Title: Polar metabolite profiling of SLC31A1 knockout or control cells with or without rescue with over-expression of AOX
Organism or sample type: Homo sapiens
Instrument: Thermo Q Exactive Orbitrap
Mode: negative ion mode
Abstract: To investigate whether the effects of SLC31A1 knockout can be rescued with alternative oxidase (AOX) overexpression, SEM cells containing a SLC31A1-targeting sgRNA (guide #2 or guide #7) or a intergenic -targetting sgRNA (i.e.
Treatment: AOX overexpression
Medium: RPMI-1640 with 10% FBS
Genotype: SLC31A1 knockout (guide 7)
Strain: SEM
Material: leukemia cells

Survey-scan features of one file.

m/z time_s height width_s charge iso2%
427.055 682 2.2e6 12 1 -
166.044 683 1.7e6 9 1 -
165.041 685 3.0e7 17 - -
209.031 685 1.6e7 17 1 -
88.988 686 5.6e7 8 - -
307.012 688 5.0e6 9 1 -
220.940 688 3.9e6 11 - -
88.988 689 5.5e7 6 - -
145.014 697 1.8e6 17 - -
88.988 700 1.8e7 6 - -
154.014 705 1.7e6 18 1 -
145.014 706 1.8e6 6 - -
442.018 708 1.6e6 15 - -
94.981 709 4.5e6 6 - -
122.991 711 1.9e6 8 - -
111.009 712 1.8e6 9 - -
197.987 714 2.0e8 18 1 5
152.989 714 5.5e6 17 - -
145.014 714 1.9e6 6 - -
153.997 715 1.2e8 20 1 5
123.999 715 1.5e7 18 - -
191.020 715 8.9e6 18 1 2
106.996 715 8.6e6 17 - -
135.030 715 3.8e6 32 - -
108.004 715 1.7e6 12 - -
394.966 717 1.1e7 3 1 9
257.982 717 2.5e6 2 - -
169.992 717 1.6e6 132 - -
94.981 725 4.8e6 134 - -
381.049 729 1.0e7 15 1 3
129.020 729 3.3e6 52 - -
380.053 729 2.6e6 15 - -
337.042 729 2.6e6 13 1 -
173.009 729 1.8e6 17 1 -
363.039 734 2.8e6 19 1 2
138.020 734 2.3e6 296 - -
319.032 734 1.6e6 14 1 -
116.983 749 4.2e6 20 - -
337.042 752 5.0e6 14 1 -
347.027 763 9.9e6 16 1 -
189.004 765 3.9e6 15 1 2
337.042 778 3.3e6 14 1 3
394.966 780 1.1e7 3 1 7
257.982 780 2.2e6 3 - -
162.960 780 1.8e6 6 - -
306.986 780 1.6e6 3 1 8
127.004 786 4.2e6 25 - -
302.052 801 1.6e6 12 1 2
320.063 802 3.4e6 11 1 2
347.027 823 3.2e6 17 1 -
173.105 846 1.5e6 23 1 -
94.981 859 3.6e6 6 - -
94.981 879 3.6e6 14 - -
410.961 881 5.2e6 17 1 -
94.981 893 3.5e6 19 - -
94.981 901 3.1e6 6 - -
94.981 915 3.4e6 16 - -
94.981 940 3.4e6 6 - -
94.981 951 3.5e6 30 - -
94.981 975 3.4e6 11 - -
94.981 982 3.2e6 6 - -
94.981 1000 3.4e6 22 - -
94.981 1019 3.1e6 12 - -
94.981 1033 3.2e6 19 - -
94.981 1039 2.8e6 6 - -
94.981 1067 3.9e6 30 - -
80.012 1068 2.5e6 12 - -
229.936 1072 1.8e6 27 - -
359.892 1074 2.1e6 23 - -
400.869 1074 4.7e7 23 - -
334.897 1074 4.5e7 26 1 -
612.800 1074 1.2e7 22 1 -
204.971 1074 4.7e6 28 - -
270.943 1074 3.6e6 25 1 -
665.782 1074 3.1e6 19 - -
685.780 1074 2.8e6 19 1 -
293.920 1074 2.7e6 22 - -
376.908 1074 2.6e6 21 1 -
632.796 1074 2.6e6 21 1 -
738.761 1074 2.5e6 20 - -
559.817 1074 2.4e6 22 1 -
652.792 1074 2.2e6 21 - -
187.956 1074 2.0e6 28 - -
253.927 1074 2.0e6 25 - -
416.900 1074 2.0e6 20 - -
399.885 1074 1.8e6 19 - -
347.887 1075 1.7e7 22 - -
718.765 1075 6.0e6 22 - -
145.984 1075 3.0e6 34 - -
310.936 1075 2.8e6 26 - -
771.749 1075 2.2e6 20 1 -
314.900 1075 2.1e6 21 - -
791.745 1075 2.0e6 22 - -
100.986 1077 1.1e7 40 - -
930.695 1077 3.7e6 21 - -
401.872 1077 2.5e6 23 1 -
294.904 1078 3.9e7 26 1 2
440.861 1078 2.0e7 24 1 -
367.883 1078 1.5e7 22 - -
506.833 1078 1.3e7 23 1 -
